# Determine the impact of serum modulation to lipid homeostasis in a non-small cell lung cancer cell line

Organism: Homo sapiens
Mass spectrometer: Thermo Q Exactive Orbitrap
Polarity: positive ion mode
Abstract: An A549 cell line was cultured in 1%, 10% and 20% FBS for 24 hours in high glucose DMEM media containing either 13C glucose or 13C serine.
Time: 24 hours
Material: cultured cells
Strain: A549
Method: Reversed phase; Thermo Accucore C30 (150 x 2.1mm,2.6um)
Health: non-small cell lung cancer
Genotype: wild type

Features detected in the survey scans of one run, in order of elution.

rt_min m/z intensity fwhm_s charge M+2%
24.11 1011.877 1.3e5 20 - -
24.11 867.742 1.2e5 7 - -
24.12 870.750 3.4e5 9 1 41
24.13 995.864 2.0e5 14 1 52
24.13 963.805 2.0e5 7 - -
24.13 993.857 1.7e5 15 - -
24.13 1013.884 1.4e5 14 - -
24.13 1039.899 1.1e5 5 - -
24.14 869.808 7.3e5 7 1 -
24.14 862.730 5.9e5 6 1 -
24.14 556.534 3.0e5 10 - -
24.14 975.758 2.0e5 7 1 -
24.14 672.488 1.9e5 710 - -
24.14 879.841 1.4e5 10 - -
24.14 968.815 1.4e5 8 - -
24.14 1036.889 1.3e5 14 1 -
24.14 882.789 1.2e5 8 - -
24.14 940.776 1.2e5 4 - -
24.14 620.564 1.1e5 5 - -
24.14 1015.891 1.1e5 9 - -
24.15 871.815 8.8e5 9 1 96
24.15 568.533 6.9e5 6 1 -
24.15 840.795 6.8e5 6 - -
24.15 960.792 6.0e5 8 - -
24.15 875.828 5.7e5 9 1 56
24.15 964.803 2.2e5 7 1 85
24.15 856.774 1.4e5 5 - -
24.16 955.772 2.9e5 9 1 64
24.16 857.839 1.2e5 5 - -
24.16 924.269 1.1e5 31 - -
24.17 853.826 2.5e5 7 1 57
24.17 249.133 1.6e5 924 - -
24.17 878.837 1.4e5 10 - -
24.18 958.781 9.4e5 7 1 -
24.18 836.770 6.9e5 8 1 34
24.18 974.754 2.9e5 7 - -
24.19 845.798 7.6e5 7 1 95
24.19 1278.350 7.3e5 8 2 -
24.19 934.781 6.1e5 9 1 59
24.19 849.812 5.5e5 7 1 66
24.19 1276.851 3.3e5 6 2 -
24.19 844.794 2.4e5 7 - -
24.19 931.771 1.8e5 10 - -
24.19 1281.348 1.3e5 7 - -
24.19 943.806 1.2e5 4 - -
24.19 971.887 1.1e5 4 - -
24.21 969.849 4.1e5 21 1 43
24.21 630.191 1.9e5 697 - -
24.21 844.735 1.6e5 9 - -
24.21 371.162 1.1e5 30 - -
24.22 1277.851 7.0e5 6 - -
24.22 945.872 5.2e5 6 1 81
24.22 932.767 5.0e5 6 1 -
24.22 1276.350 2.6e5 9 - -
24.22 942.804 2.2e5 7 - -
24.22 948.740 1.7e5 6 1 -
24.22 944.809 1.7e5 7 - -
24.22 367.268 1.6e5 281 - -
24.22 946.816 1.1e5 3 - -
24.22 783.753 1.1e5 3 - -
24.23 915.851 8.5e5 7 1 61
24.23 938.791 2.8e5 7 1 89
24.23 813.763 2.6e5 6 1 -
24.23 819.784 1.6e5 6 1 103
24.23 901.842 1.6e5 14 - -
24.23 914.787 1.4e5 6 - -
24.23 823.796 1.4e5 5 - -
24.23 1085.909 1.1e5 6 - -
24.24 594.550 4.5e5 7 1 -
24.24 897.831 1.7e5 16 1 99
24.24 923.879 1.4e5 5 - -
24.24 815.710 1.4e5 7 - -
24.24 916.793 1.4e5 7 - -
24.24 912.779 1.3e5 6 - -
24.24 1087.917 1.2e5 3 - -
24.24 825.803 1.1e5 4 - -
24.24 817.777 1.1e5 4 - -
24.24 918.800 1.1e5 3 - -
24.25 895.823 1.4e5 8 - -
24.26 888.747 4.3e5 6 1 27
24.26 942.834 1.4e5 14 - -
24.28 893.817 2.7e5 8 1 -
24.30 716.618 2.7e5 8 1 -
24.32 510.478 1.1e5 17 - -
24.34 1317.859 1.6e5 7 - -
24.35 360.323 2.0e5 17 - -
24.36 986.812 1.8e5 17 - -
24.37 1313.861 3.0e5 5 2 -
24.37 940.831 1.7e5 8 - -
24.38 943.842 5.9e5 9 1 -
24.40 1007.872 8.8e5 15 - -
24.40 931.772 2.3e5 9 - -
24.40 916.824 1.8e5 7 - -
24.40 922.783 1.2e5 5 - -
24.40 1014.834 1.2e5 6 - -
24.41 961.801 3.2e5 9 1 -
24.41 914.816 2.5e5 9 - -
24.41 925.853 2.5e5 9 1 82
24.41 987.816 1.4e5 13 - -
24.41 269.189 1.2e5 38 - -
24.42 917.826 8.5e5 8 1 45
24.42 303.143 3.3e5 932 - -
24.42 921.839 3.0e5 6 1 -
24.42 957.787 1.7e5 6 - -
24.42 978.779 1.2e5 10 - -
24.43 926.756 4.0e5 7 1 43
24.43 923.746 1.8e5 7 - -
24.43 933.780 1.4e5 7 - -
24.43 976.769 1.4e5 7 - -
24.43 968.822 1.2e5 9 - -
24.44 962.864 9.2e5 10 - -
24.44 511.490 1.3e5 21 - -
24.44 918.804 1.2e5 3 - -
24.45 964.871 8.0e5 9 - -
24.45 907.772 6.4e5 9 1 43
24.45 923.846 2.8e5 7 1 -
24.45 995.903 2.0e5 17 - -
24.45 612.163 1.7e5 773 - -
24.45 604.536 1.4e5 6 - -
24.45 826.775 1.2e5 5 - -
24.45 537.165 1.1e5 32 - -
24.46 608.549 2.1e5 7 - -
24.46 1015.899 1.6e5 13 - -
24.46 901.843 1.4e5 5 - -
24.46 468.389 1.4e5 632 - -
24.46 730.530 1.4e5 148 - -
24.47 622.306 7.5e5 982 - -
24.47 919.872 3.6e5 18 - -
24.47 921.879 2.2e5 17 - -
24.47 971.893 2.1e5 7 1 -
24.47 764.571 1.8e5 12 - -
24.47 733.549 1.8e5 31 - -
24.47 777.232 1.7e5 21 - -
24.47 973.868 1.3e5 6 - -
24.47 694.327 1.2e5 18 - -
24.48 881.758 9.9e5 9 - -
24.48 890.785 9.5e5 9 1 88
24.48 900.799 9.0e5 7 1 -
24.48 1012.888 3.0e5 16 - -
24.48 947.885 2.7e5 9 - -
24.48 898.810 2.3e5 8 - -
24.48 898.732 1.7e5 7 - -
24.48 791.591 1.5e5 22 - -
24.48 556.441 1.3e5 167 - -
24.48 590.228 1.2e5 21 - -
24.48 940.801 1.2e5 4 - -
24.48 372.318 1.1e5 39 - -
24.49 934.846 1.1e6 13 - -
24.49 1009.879 1.0e6 16 1 -
24.49 606.543 9.9e5 7 1 -
24.49 888.779 7.8e5 9 1 -
24.49 906.759 3.1e5 5 - -
24.49 916.799 1.9e5 7 - -
24.49 532.438 1.2e5 22 - -
24.49 298.081 1.1e5 5 - -
24.50 894.798 7.0e5 7 1 54
24.50 1004.862 4.1e5 14 - -
24.50 603.534 3.0e5 8 - -
24.50 973.901 1.6e5 5 - -
24.50 836.235 1.4e5 7 - -
24.50 698.358 1.4e5 75 - -
24.51 928.826 1.1e6 16 - -
24.51 1008.875 7.9e5 14 - -
24.51 558.421 7.8e5 1138 - -
24.51 943.872 6.8e5 7 1 68
24.51 900.739 6.5e5 8 1 49
24.51 882.760 6.4e5 9 1 -
24.51 901.883 4.7e5 8 1 56
24.51 1035.893 3.7e5 12 - -
24.51 969.854 3.3e5 11 1 86
24.51 266.159 3.2e5 829 - -
24.51 415.127 3.0e5 862 - -
24.51 897.728 2.9e5 8 - -
24.51 904.754 2.4e5 9 - -
24.51 590.561 2.4e5 9 - -
24.51 949.891 1.9e5 6 - -
24.51 578.522 1.8e5 8 - -
24.51 848.629 1.8e5 45 - -
24.51 948.889 1.8e5 5 - -
24.51 888.441 1.7e5 20 - -
24.51 924.267 1.4e5 4 - -
24.52 790.587 3.3e5 27 - -
24.52 967.841 2.9e5 7 - -
24.52 730.581 2.8e5 7 - -
24.52 762.410 2.8e5 42 - -
24.52 1013.891 2.3e5 17 1 -
24.52 585.544 2.3e5 7 - -
24.52 1350.368 2.2e5 8 2 -
24.52 587.273 2.2e5 884 - -
24.52 373.098 1.8e5 733 - -
24.52 1038.905 1.2e5 9 - -
24.53 1011.886 5.4e5 17 - -
24.53 588.555 3.9e5 8 1 -
24.53 1354.866 2.3e5 6 2 -
24.53 1036.261 1.3e5 39 - -
24.53 512.378 1.1e5 6 - -
24.54 577.517 5.0e5 9 - -
24.54 586.548 4.0e5 8 1 -
24.54 584.541 3.2e5 9 - -
24.54 556.405 3.2e5 983 - -
24.54 522.204 1.5e5 617 - -
24.54 1030.877 1.3e5 15 - -
24.54 591.565 1.2e5 3 - -
24.54 503.106 1.2e5 5 - -
24.55 864.771 8.9e5 9 1 109
24.55 868.784 8.3e5 7 1 77
24.55 908.805 6.2e5 7 1 -
24.55 911.814 4.5e5 7 1 -
24.55 945.847 4.2e5 9 1 49
24.55 1036.898 2.2e5 14 - -
24.55 968.846 2.0e5 7 - -
24.55 878.737 1.8e5 7 - -
24.55 731.584 1.5e5 3 - -
24.55 496.275 1.4e5 17 - -
24.55 600.467 1.4e5 51 - -
24.55 592.568 1.3e5 8 - -
24.55 1017.905 1.3e5 10 - -
24.55 590.228 1.2e5 6 - -
24.57 862.765 5.8e5 8 - -
24.57 855.742 5.2e5 8 1 43
24.57 872.797 5.0e5 7 1 64
24.57 716.617 3.7e5 7 1 -
24.57 874.723 3.0e5 7 1 -
24.57 382.279 2.3e5 953 - -
24.57 851.250 1.3e5 16 - -
24.57 908.234 1.2e5 14 - -
24.58 989.883 6.3e5 17 - -
24.58 1034.891 2.1e5 14 - -
24.58 1037.900 1.8e5 16 - -
24.58 560.533 1.8e5 9 - -
24.58 555.516 1.6e5 7 - -
24.58 1059.903 1.5e5 13 - -
24.58 558.526 1.3e5 7 - -
24.58 564.547 1.3e5 7 - -
24.58 763.415 1.1e5 5 - -
24.59 978.847 8.1e5 26 - -
24.59 986.813 1.8e5 8 1 95
24.59 940.832 1.6e5 9 - -
24.59 942.835 1.5e5 7 - -
24.59 949.860 1.4e5 11 - -
24.59 937.800 1.1e5 7 - -
24.59 991.890 5.4e5 17 1 72
24.59 562.540 2.1e5 8 - -
24.59 1063.917 1.1e5 10 - -
24.60 990.886 3.9e5 17 - -
24.60 554.513 2.9e5 10 - -
24.60 842.769 2.2e5 7 1 93
24.60 838.756 2.0e5 7 1 97
24.60 920.875 1.9e5 17 - -
24.60 996.906 1.2e5 5 - -
24.61 847.847 1.1e6 6 1 76
24.61 851.860 5.0e5 7 1 74
24.61 829.725 4.0e5 8 1 -
24.61 855.871 2.3e5 6 1 54
24.61 848.790 1.7e5 5 - -
24.61 846.782 1.7e5 7 - -
24.61 1061.911 1.6e5 12 - -
24.62 882.790 4.9e5 6 1 -
24.62 885.800 2.8e5 4 1 -
24.62 551.502 2.4e5 10 - -
24.62 714.618 1.6e5 10 - -
24.62 836.750 1.5e5 6 1 -
24.63 832.735 2.2e5 6 1 60
24.63 941.831 1.4e5 9 - -
24.63 961.803 1.3e5 9 - -
24.64 967.882 6.0e5 6 1 62
24.64 971.896 2.1e5 8 1 73
24.64 926.757 1.4e5 9 - -
24.64 975.909 1.2e5 4 - -
24.64 778.229 1.1e5 60 - -
24.65 966.879 5.0e5 7 - -
24.65 1387.879 2.7e5 6 2 -
24.65 892.821 1.6e5 6 - -
24.65 916.800 1.2e5 9 - -
24.68 693.557 4.8e5 7 1 -
24.68 709.531 1.1e5 6 - -
24.69 963.814 1.3e5 12 - -
24.74 872.767 1.1e5 6 - -
24.78 939.869 6.1e5 9 - -
24.78 937.802 1.6e5 9 - -
24.79 938.804 1.8e5 12 1 -
24.80 919.844 8.6e5 10 1 48
24.80 916.833 2.6e5 11 - -
24.81 841.797 1.6e5 8 1 51
24.84 910.821 2.8e5 9 - -
24.84 913.831 1.3e5 6 1 -
24.85 952.835 3.0e5 8 - -
24.87 911.824 1.6e5 8 - -
24.87 917.836 1.2e5 10 - -
24.88 898.783 2.7e5 8 1 47
24.89 890.817 7.5e5 8 1 44
24.89 897.840 5.1e5 9 1 95
24.90 619.615 6.0e5 7 1 -
24.90 376.395 5.1e5 6 1 -
24.90 901.853 4.9e5 9 1 80
24.91 905.867 2.0e5 10 1 56
24.91 724.650 1.5e5 7 1 -
24.91 722.643 1.1e5 6 - -
24.92 1316.198 4.9e5 5 1 44
24.92 989.893 3.1e5 27 - -
24.92 980.863 2.6e5 32 - -
24.92 887.815 2.1e5 7 1 -
24.92 720.635 1.5e5 6 - -
24.92 723.646 1.3e5 6 - -
24.92 983.872 9.3e5 29 - -
24.92 742.649 8.6e5 8 1 -
24.92 884.805 2.8e5 8 1 27
24.93 873.831 6.9e5 8 1 101
24.93 877.844 5.5e5 7 1 65
24.93 864.801 5.0e5 8 1 57
24.93 991.899 3.0e5 27 - -
24.93 993.903 2.7e5 9 - -
24.93 697.591 2.2e5 7 1 -
24.93 978.847 2.1e5 8 1 -
24.93 872.767 1.9e5 9 1 44
24.93 963.817 1.4e5 9 - -
24.93 1378.065 1.3e5 5 - -
24.93 777.530 1.3e5 6 - -
24.94 981.859 7.0e5 8 1 -
24.94 954.848 6.2e5 8 - -
24.94 871.824 6.0e5 8 1 -
24.94 963.876 5.9e5 9 1 88
24.94 986.883 4.8e5 30 1 59
24.94 990.897 2.1e5 35 - -
24.94 881.857 2.1e5 8 1 73
24.94 834.790 1.8e5 16 - -
24.94 964.819 1.8e5 8 1 -
24.94 721.640 1.3e5 7 - -
24.95 967.890 4.9e5 8 1 67
24.95 971.903 1.9e5 6 1 -
24.95 726.657 1.2e5 6 - -
24.96 956.851 5.4e5 9 - -
24.96 962.812 2.0e5 9 - -
24.96 744.655 1.8e5 8 - -
24.97 955.847 5.5e5 9 - -
24.99 939.870 6.0e5 7 1 80
24.99 847.815 1.5e5 7 1 -
25.00 841.795 2.5e5 8 1 46
25.00 849.823 1.7e5 7 1 78
25.00 837.800 1.5e5 19 - -
25.00 845.808 1.2e5 7 1 -
25.01 943.883 3.5e5 8 - -
25.01 811.786 1.3e5 13 1 -
25.02 838.785 4.4e5 8 1 24
25.03 808.775 1.8e5 13 1 -
25.10 971.873 1.2e5 12 1 -
25.11 985.880 7.8e5 18 - -
25.13 994.910 1.7e5 17 - -
25.16 937.871 8.5e5 17 - -
25.16 1011.895 6.0e5 15 1 71
25.16 970.902 1.2e5 14 1 -
25.16 949.870 1.2e5 9 - -
25.17 1010.892 4.3e5 12 - -
25.17 945.858 3.4e5 9 1 91
25.17 973.880 1.2e5 22 1 -
25.18 938.813 3.5e5 9 1 67
25.18 1014.905 2.4e5 15 1 63
25.19 1019.922 1.5e5 14 1 75
25.20 1009.889 5.1e5 17 - -
25.20 1006.878 2.0e5 16 - -
25.20 669.558 1.8e5 10 - -
25.20 935.802 1.5e5 13 - -
25.21 938.874 3.9e5 20 - -
25.21 1017.916 1.5e5 13 - -
25.22 945.897 2.2e5 20 - -
25.22 995.913 1.7e5 17 - -
25.23 1039.917 1.7e5 22 - -
25.24 942.887 2.7e5 19 - -
25.24 1063.926 1.1e5 24 - -
25.25 992.902 1.7e5 25 - -
25.25 920.823 3.9e5 7 1 76
25.25 1037.911 2.6e5 20 1 -
25.25 638.587 2.4e5 9 - -
25.25 924.836 2.2e5 8 1 52
25.25 1036.907 1.9e5 22 - -
25.25 936.802 1.5e5 12 1 -
25.25 996.916 1.1e5 24 1 -
25.26 909.788 5.2e5 8 1 44
25.26 928.771 3.8e5 8 1 57
25.26 932.785 1.3e5 7 1 85
25.26 946.901 1.3e5 20 - -
25.26 1040.921 1.3e5 21 - -
25.27 928.830 3.7e5 7 1 -
25.27 925.760 1.3e5 7 1 -
25.27 851.251 1.2e5 34 - -
25.28 925.902 3.9e5 9 1 -
25.28 916.810 3.8e5 9 1 96
25.28 630.331 1.9e5 52 - -
25.28 606.543 1.7e5 8 1 -
25.28 929.914 1.6e5 10 - -
25.29 728.633 2.1e5 7 1 -
25.30 718.650 2.3e5 3 - -
25.30 609.563 1.9e5 10 - -
25.30 610.567 1.8e5 9 - -
25.31 927.908 2.4e5 12 1 -
25.31 902.835 2.2e5 7 1 -
25.31 944.894 2.0e5 20 - -
25.31 605.550 1.6e5 8 - -
25.32 890.797 4.9e5 9 1 -
25.32 883.775 3.6e5 8 1 57
